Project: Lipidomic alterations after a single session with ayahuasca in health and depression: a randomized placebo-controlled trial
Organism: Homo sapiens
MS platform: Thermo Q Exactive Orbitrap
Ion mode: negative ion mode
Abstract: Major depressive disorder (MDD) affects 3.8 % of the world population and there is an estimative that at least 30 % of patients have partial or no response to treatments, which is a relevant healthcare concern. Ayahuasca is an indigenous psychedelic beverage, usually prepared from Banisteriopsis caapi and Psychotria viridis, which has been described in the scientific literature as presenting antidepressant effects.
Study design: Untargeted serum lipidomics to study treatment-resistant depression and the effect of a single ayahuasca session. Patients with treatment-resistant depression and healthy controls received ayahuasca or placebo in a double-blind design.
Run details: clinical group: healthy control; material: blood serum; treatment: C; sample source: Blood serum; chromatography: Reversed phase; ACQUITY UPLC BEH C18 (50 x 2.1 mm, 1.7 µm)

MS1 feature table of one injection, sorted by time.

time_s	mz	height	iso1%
522	425.3644	1.4e5	-
522	473.2826	1.3e5	-
522	475.2537	1.7e5	-
522	345.1554	1.6e5	-
522	433.3168	1.4e5	-
522	415.2329	1.4e5	-
522	331.1767	1.4e5	-
522	283.1917	1.2e5	-
523	542.3004	4.3e5	-
523	465.0482	3.5e5	44
523	269.2123	3.0e5	-
523	621.2986	2.8e5	-
523	437.0254	2.4e5	-
523	274.9620	1.7e5	-
523	168.0196	1.7e5	-
523	517.2796	1.5e5	-
523	113.0608	1.4e5	-
524	595.2761	3.9e5	-
524	515.2811	3.8e5	-
524	717.4618	2.9e5	-
524	694.2479	2.8e5	-
524	116.3283	2.6e5	-
524	463.3284	2.4e5	-
524	299.1500	2.2e5	-
524	126.9870	2.1e5	-
524	271.2281	1.5e5	-
524	200.9451	1.4e5	-
524	354.0135	1.3e5	-
524	225.1131	1.3e5	-
524	184.0979	1.1e5	-
525	325.3112	3.8e5	-
525	641.2615	3.3e5	-
525	446.2605	2.7e5	-
525	228.2050	2.3e5	-
525	510.3537	2.2e5	-
525	300.2628	1.4e5	-
525	171.0662	1.3e5	-
525	169.0169	1.1e5	-
525	525.3095	2.8e5	-
525	541.3465	2.0e5	-
525	691.3392	2.0e5	-
525	779.5909	1.8e5	-
525	204.0264	1.4e5	-
525	496.3404	1.2e5	-
526	285.2707	2.3e5	-
526	913.5562	2.1e5	-
526	257.1031	1.9e5	-
526	199.0455	1.8e5	-
526	201.0769	1.7e5	-
526	162.0196	1.6e5	-
526	588.3072	1.6e5	-
526	687.5422	1.6e5	-
526	376.2962	1.6e5	-
526	301.1656	1.5e5	-
526	192.1394	1.5e5	-
526	363.2019	1.5e5	-
527	580.3391	4.2e5	-
527	931.5670	2.5e5	-
527	140.9723	1.6e5	-
527	371.1701	1.5e5	-
527	628.3441	1.5e5	-
527	397.3311	1.2e5	-
528	509.3589	4.0e5	-
528	637.3049	2.2e5	-
528	203.0295	1.7e5	-
528	794.5696	1.6e5	-
528	605.2516	1.6e5	-
528	839.5742	1.5e5	-
528	392.9049	1.4e5	-
528	217.0136	3.7e5	-
528	586.3341	2.8e5	-
528	357.1918	2.0e5	-
528	408.2866	1.8e5	-
528	466.0397	1.7e5	-
528	196.9943	1.6e5	-
528	215.1288	1.5e5	-
528	300.0810	1.5e5	-
528	789.6134	1.5e5	-
528	405.2135	1.2e5	-
528	327.2539	1.1e5	-
529	487.2897	2.9e5	-
529	411.3485	2.5e5	-
529	318.9953	1.8e5	-
529	301.0108	1.4e5	-
530	479.3051	2.0e5	-
530	375.2030	1.8e5	-
530	841.5782	1.6e5	-
530	259.1187	1.4e5	-
530	171.0200	1.4e5	-
530	168.0195	1.4e5	-
530	383.2807	1.3e5	-
530	465.0335	4.5e5	-
530	465.5666	3.5e5	-
530	216.9942	3.4e5	-
530	373.1864	2.5e5	-
530	814.5603	2.2e5	-
530	298.1564	2.1e5	-
530	203.9826	1.4e5	-
530	407.2936	1.4e5	-
530	283.1916	1.4e5	-
531	126.9049	1.6e5	-
531	433.3165	1.5e5	-
531	466.4334	1.5e5	-
531	551.3432	1.5e5	-
531	157.0505	1.3e5	-
531	558.3016	1.2e5	-
532	532.2868	1.9e5	-
532	125.0972	1.7e5	-
532	216.9174	1.6e5	-
532	169.0171	1.3e5	-
532	148.9702	1.0e5	-
533	699.4700	2.1e5	-
533	495.3177	2.1e5	-
533	241.1446	1.9e5	-
533	271.1189	2.1e5	-
533	199.1339	1.3e5	-
533	158.9889	1.1e5	-
534	465.3613	3.6e5	-
534	215.0099	2.8e5	-
534	466.5773	2.1e5	-
534	665.3169	1.8e5	-
534	243.1600	1.7e5	-
534	336.9101	1.5e5	-
534	695.2460	1.3e5	-
534	371.1706	1.3e5	-
535	141.0112	3.1e5	-
535	818.5913	2.1e5	-
535	563.2825	2.0e5	-
535	364.9858	1.9e5	-
535	267.2328	1.3e5	-
535	448.9974	1.2e5	-
536	345.1555	2.1e5	-
536	731.4775	2.0e5	-
536	548.2972	1.9e5	-
536	243.1238	1.5e5	-
536	803.2628	1.5e5	-
536	178.1237	1.5e5	-
536	681.3018	3.0e5	-
536	852.6120	2.7e5	-
536	855.5928	2.7e5	-
536	691.5605	2.6e5	-
536	637.3059	2.3e5	-
536	459.2612	2.2e5	-
536	932.5708	2.0e5	-
536	853.5356	1.9e5	-
536	841.5779	1.7e5	-
536	561.3258	1.7e5	-
536	509.3158	1.4e5	-
536	279.0391	1.4e5	-
536	361.1869	1.4e5	-
536	418.3255	1.4e5	-
536	229.0448	1.1e5	-
537	778.5869	3.0e5	-
537	839.5737	2.4e5	-
537	425.3644	1.8e5	-
537	209.0043	1.5e5	-
537	225.1133	1.2e5	-
538	519.3488	2.8e5	-
538	845.6745	2.7e5	-
538	619.3250	2.1e5	-
538	801.2626	1.8e5	57
538	625.2867	1.8e5	-
538	215.1288	1.8e5	-
538	200.9450	1.7e5	-
538	390.2951	1.6e5	-
538	687.3089	1.3e5	-
538	417.3407	3.0e5	-
538	597.2181	2.6e5	-
538	116.2039	1.7e5	-
538	180.0665	1.7e5	-
538	127.0400	1.4e5	-
538	466.0338	1.4e5	-
539	517.3013	1.8e5	-
539	331.1764	1.6e5	-
539	209.0671	1.5e5	-
539	411.3483	1.4e5	-
539	403.1966	1.3e5	-
540	547.2955	3.1e5	-
540	146.0247	1.9e5	-
540	221.0666	1.6e5	-
540	677.2908	1.6e5	-
540	194.9886	1.5e5	-
540	159.1026	1.3e5	-
541	887.5648	3.3e5	-
541	466.2654	2.1e5	-
541	203.0291	1.8e5	-
541	537.4871	1.5e5	-
541	216.9890	1.5e5	-
541	176.9809	1.4e5	-
541	545.0149	1.4e5	-
541	209.9689	1.3e5	-
541	270.2523	1.2e5	-
541	548.3140	3.3e5	-
541	234.1581	2.3e5	-
541	113.0608	1.8e5	-
541	168.0301	1.6e5	-
541	141.0921	1.4e5	-
542	509.3589	4.3e5	-
542	346.1770	3.2e5	-
542	671.2957	2.8e5	-
542	565.2668	2.5e5	-
542	647.5120	1.5e5	-
542	313.2383	1.3e5	-
543	465.0484	4.1e5	-
543	563.2747	2.7e5	-
543	621.2620	2.4e5	-
543	245.1030	2.1e5	-
543	259.1553	1.9e5	-
543	123.9020	1.8e5	-
543	162.0196	1.8e5	-
543	731.4772	1.8e5	-
543	466.0451	1.7e5	-
543	717.4629	1.7e5	-
543	535.3861	1.7e5	-
543	389.1820	1.7e5	-
543	408.2862	1.7e5	-
543	112.9823	1.5e5	-
543	141.0093	1.4e5	-
543	227.1654	1.3e5	-
543	227.0927	1.1e5	-
543	522.2388	1.9e5	-
543	431.2278	1.6e5	-
543	140.9725	1.5e5	-
543	276.9319	1.1e5	-
544	582.3772	3.3e5	-
544	616.2721	3.0e5	-
544	211.1340	1.8e5	-
544	173.1182	1.6e5	-
544	931.5679	1.6e5	-
544	364.8889	1.6e5	-
544	169.0170	1.5e5	-
544	239.1290	1.5e5	-
544	227.1290	1.4e5	-
544	202.9968	1.3e5	-
544	345.1922	1.1e5	-
545	495.3372	4.1e5	-
545	465.3613	3.7e5	-
545	367.3583	3.1e5	-
545	693.3013	3.0e5	-
545	313.9311	2.2e5	-
545	548.2586	2.1e5	-
545	577.5204	1.9e5	-
545	168.0198	1.7e5	-
545	373.1865	1.6e5	-
545	392.9053	1.5e5	-
545	913.5560	1.4e5	-
545	276.9431	1.3e5	-
546	826.5968	3.0e5	-
546	202.0297	2.5e5	-
546	387.2032	2.2e5	-
546	200.1736	2.0e5	-
546	257.1030	1.9e5	-
546	345.1554	1.9e5	-
546	336.9644	1.7e5	-
546	441.0186	1.7e5	-
546	217.1080	1.7e5	-
546	216.9183	1.5e5	-
546	486.3113	1.4e5	-
546	532.2870	1.3e5	-
546	224.9929	1.6e5	-
546	742.2971	1.5e5	-
546	301.1656	1.5e5	-
546	259.1188	1.4e5	-
546	180.0666	1.4e5	-
546	157.0506	1.3e5	-
546	241.1808	1.3e5	-
547	391.3161	1.9e5	-
547	396.9834	1.8e5	-
547	660.3454	1.3e5	-
548	318.0366	3.8e5	-
548	336.9098	1.6e5	-
548	194.9884	1.4e5	-
548	361.1867	1.4e5	-
548	496.3407	1.3e5	-
548	690.3647	1.2e5	-
548	405.2133	1.2e5	-
549	640.2655	3.2e5	-
549	676.2924	3.2e5	-
549	304.9642	2.9e5	-
549	787.5971	2.6e5	-
549	642.2629	1.8e5	-
549	779.5914	1.6e5	-
549	221.0666	1.3e5	-
549	159.1026	1.3e5	-
549	497.3155	3.2e5	-
549	301.0775	1.4e5	-
549	116.4532	1.3e5	-
549	428.9152	1.2e5	-
549	186.1137	1.2e5	-
550	187.0976	2.1e5	-
550	558.3031	2.0e5	-
550	625.2870	1.6e5	-
550	551.3428	1.6e5	-
550	201.0769	1.6e5	-
550	300.2624	1.5e5	-
551	442.9798	1.8e5	-
551	465.2346	1.7e5	-
551	387.3297	1.6e5	-
551	545.0152	1.3e5	-
551	305.1606	1.3e5	-
551	268.9015	1.1e5	-
551	375.2388	9.7e4	-
551	135.0451	2.2e5	-
551	144.1110	2.2e5	-
551	203.9827	1.5e5	-
551	495.3181	1.4e5	-
551	176.9811	1.4e5	-
551	365.3430	1.3e5	-
552	339.3267	3.9e5	34
553	401.2183	2.2e5	-
553	271.2282	2.1e5	-
553	282.2522	1.3e5	-
554	717.4623	1.7e5	-
554	259.1188	1.2e5	-
554	279.9181	2.6e5	-
554	659.5501	2.4e5	-
554	588.3068	2.1e5	-
554	241.1445	1.6e5	-
554	415.1979	1.3e5	-
554	448.9973	1.3e5	-
554	257.1031	1.3e5	-
554	264.9465	1.3e5	-
554	200.1737	9.9e4	-
554	197.3093	9.3e4	-
555	141.0111	2.6e5	-
555	529.2688	1.3e5	-
555	445.2434	1.2e5	-
556	463.3280	2.0e5	-
556	415.2335	1.6e5	-
556	684.5972	1.5e5	-
556	385.1878	1.2e5	-
556	201.0205	1.2e5	-
557	465.2533	2.1e5	-
557	640.5713	1.6e5	-
557	346.8786	1.3e5	-
557	379.2522	1.1e5	-
557	137.0275	4.5e5	-
557	134.8653	1.7e5	-
557	532.2868	1.6e5	-
557	341.1963	1.5e5	-
557	173.0455	1.5e5	-
558	776.6155	4.4e5	-
558	816.5760	2.6e5	-
558	698.3289	2.5e5	48
558	681.3021	2.1e5	-
558	509.3158	1.8e5	-
558	285.2073	1.6e5	-
558	802.2644	1.4e5	-
558	213.0153	1.3e5	-
558	390.2952	1.1e5	-
559	196.9942	9.5e4	-
559	579.5357	1.6e5	-
559	597.3493	1.3e5	-
559	411.3483	1.3e5	-
559	301.0107	1.1e5	-
559	503.2861	1.0e5	-
560	141.0109	2.3e5	-
560	387.2029	1.6e5	-
560	125.0971	1.5e5	-
560	239.1289	1.4e5	-
560	460.3305	1.2e5	-
560	245.1031	1.1e5	-
560	257.2123	9.7e4	-
561	639.5686	4.1e5	-
561	203.0298	2.5e5	-
561	642.5424	2.1e5	-
561	209.9691	1.7e5	-
561	496.3400	1.2e5	-
561	155.1078	1.2e5	-
561	245.9970	1.2e5	-
562	217.0136	4.3e5	-
562	778.5872	3.8e5	-
562	235.9536	2.9e5	-
562	315.1810	2.1e5	-
562	517.2795	1.8e5	-
562	178.1238	1.8e5	-
562	216.9886	1.7e5	-
562	375.1661	1.6e5	-
562	276.9314	1.5e5	-
562	375.2028	1.5e5	-
562	389.2184	1.4e5	-
562	412.9506	1.1e5	-
562	194.9886	1.1e5	-
562	672.2976	9.9e4	-
562	535.3862	1.5e5	-
562	548.3141	1.3e5	-
563	777.6183	1.4e5	-
563	227.0925	1.2e5	-
563	690.3641	1.0e5	-
564	602.3101	4.1e5	-
564	743.2954	1.6e5	-
564	779.5898	1.6e5	-
564	642.2641	1.5e5	-
564	369.3011	1.5e5	-
564	545.2837	1.4e5	-
564	336.9099	1.3e5	-
564	378.9849	1.5e5	-
564	123.9020	1.3e5	-
565	137.0273	3.7e5	-
565	692.3379	1.3e5	-
